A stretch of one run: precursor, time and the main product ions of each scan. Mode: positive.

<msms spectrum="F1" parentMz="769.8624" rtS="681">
<m_z>99.087 117.097 157.128 175.139 388.246 389.252 409.272 417.270 446.288 447.296 467.311 475.310 504.330 505.337 533.352 563.378 679.464 769.863</m_z>
<relInt>3 4 4 3 3 3 4 4 4 4 4 4 5 3 3 4 4 100</relInt>
</msms>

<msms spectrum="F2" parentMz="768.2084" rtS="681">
<m_z>117.097 157.127 175.139 417.268 438.293 446.290 447.295 504.330 505.340 533.352 563.380 621.423 679.464 721.160 737.509 753.500 764.854 765.193</m_z>
<relInt>100 63 77 68 74 76 94 75 69 67 75 62 61 81 76 75 74 80</relInt>
</msms>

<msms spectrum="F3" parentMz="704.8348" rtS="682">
<m_z>117.097 175.138 380.249 389.254 409.270 438.290 438.792 447.295 467.312 467.814 496.332 505.337 525.352 554.374 563.378 621.421 679.462 680.466</m_z>
<relInt>57 46 54 70 76 85 37 96 84 44 78 85 49 37 74 76 100 38</relInt>
</msms>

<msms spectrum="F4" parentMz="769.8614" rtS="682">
<m_z>117.097 175.138 417.268 438.291 446.292 447.295 467.311 475.308 504.328 505.335 533.353 562.370 563.375 621.418 679.462 721.161 737.506 769.862</m_z>
<relInt>4 4 4 4 4 5 4 4 4 3 4 3 3 4 3 3 5 100</relInt>
</msms>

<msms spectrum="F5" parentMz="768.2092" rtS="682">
<m_z>99.087 117.097 157.128 175.139 405.248 417.265 446.290 447.296 475.309 504.329 505.338 562.370 563.377 621.421 679.460 737.504 765.189 765.519</m_z>
<relInt>69 100 83 93 72 84 73 98 73 75 66 68 66 59 84 86 70 61</relInt>
</msms>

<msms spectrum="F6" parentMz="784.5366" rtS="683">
<m_z>99.087 115.081 117.097 175.139 409.270 410.260 438.294 439.281 447.294 467.312 468.303 496.332 497.322 526.346 621.417 679.459 737.506 784.536</m_z>
<relInt>3 3 4 4 4 3 4 3 4 4 5 3 5 3 3 3 4 100</relInt>
</msms>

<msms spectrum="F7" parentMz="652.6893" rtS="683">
<m_z>117.096 389.250 431.281 438.291 438.790 447.291 467.310 475.306 496.327 498.314 505.335 518.346 525.349 547.362 554.376 563.373 649.429 652.688</m_z>
<relInt>4 4 5 4 3 5 4 4 4 3 3 3 4 3 5 3 3 100</relInt>
</msms>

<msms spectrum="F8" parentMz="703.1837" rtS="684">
<m_z>117.097 175.138 380.249 389.253 409.270 438.290 438.793 447.294 467.311 467.813 496.332 505.335 525.354 554.374 563.377 621.419 679.461 700.218</m_z>
<relInt>50 46 66 74 91 93 47 93 93 45 74 85 67 42 70 84 100 51</relInt>
</msms>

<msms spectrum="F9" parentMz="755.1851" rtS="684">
<m_z>117.097 157.128 175.138 395.254 409.271 424.279 438.290 447.293 453.293 467.311 482.315 505.334 511.338 706.152 706.484 706.820 737.505 755.185</m_z>
<relInt>6 5 4 4 4 5 5 5 5 5 6 5 4 5 9 4 4 100</relInt>
</msms>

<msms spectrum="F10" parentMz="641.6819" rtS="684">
<m_z>175.138 402.265 424.273 431.281 432.272 446.286 453.299 460.303 467.308 489.319 504.339 505.317 511.341 518.346 525.355 563.363 621.412 641.678</m_z>
<relInt>3 5 3 4 3 4 3 3 5 3 3 3 4 3 4 3 3 100</relInt>
</msms>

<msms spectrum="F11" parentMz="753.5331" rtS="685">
<m_z>117.097 175.138 424.278 438.292 447.294 453.297 467.308 482.316 505.337 511.336 679.462 706.151 706.486 706.824 737.500 750.179 750.510 750.849</m_z>
<relInt>44 45 41 35 44 46 36 49 42 36 40 52 72 48 39 45 100 59</relInt>
</msms>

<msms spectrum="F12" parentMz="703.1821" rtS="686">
<m_z>117.097 380.248 389.254 409.270 409.772 438.290 438.792 447.294 467.310 467.811 496.332 505.335 525.353 563.377 621.418 679.460 700.217 700.468</m_z>
<relInt>58 66 70 86 41 100 43 97 94 44 85 76 64 71 75 93 49 46</relInt>
</msms>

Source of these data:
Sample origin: Mus musculus
Mass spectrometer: impact
Preparation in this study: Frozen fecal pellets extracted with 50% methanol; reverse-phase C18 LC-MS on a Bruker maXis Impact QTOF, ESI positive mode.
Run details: latitude and longitude as deposited: 32.84 N, 117.26 W; method: LC-MS C18 positive ESI, maXis Impact; treatment: Trypanosoma cruzi infection (CL+Luc); extract: 50% methanol; health: Chagas disease (infected); material: feces; infection phase: post; time: day 7 post-infection
Keywords: Chagas, fecal, Trypanosoma cruzi
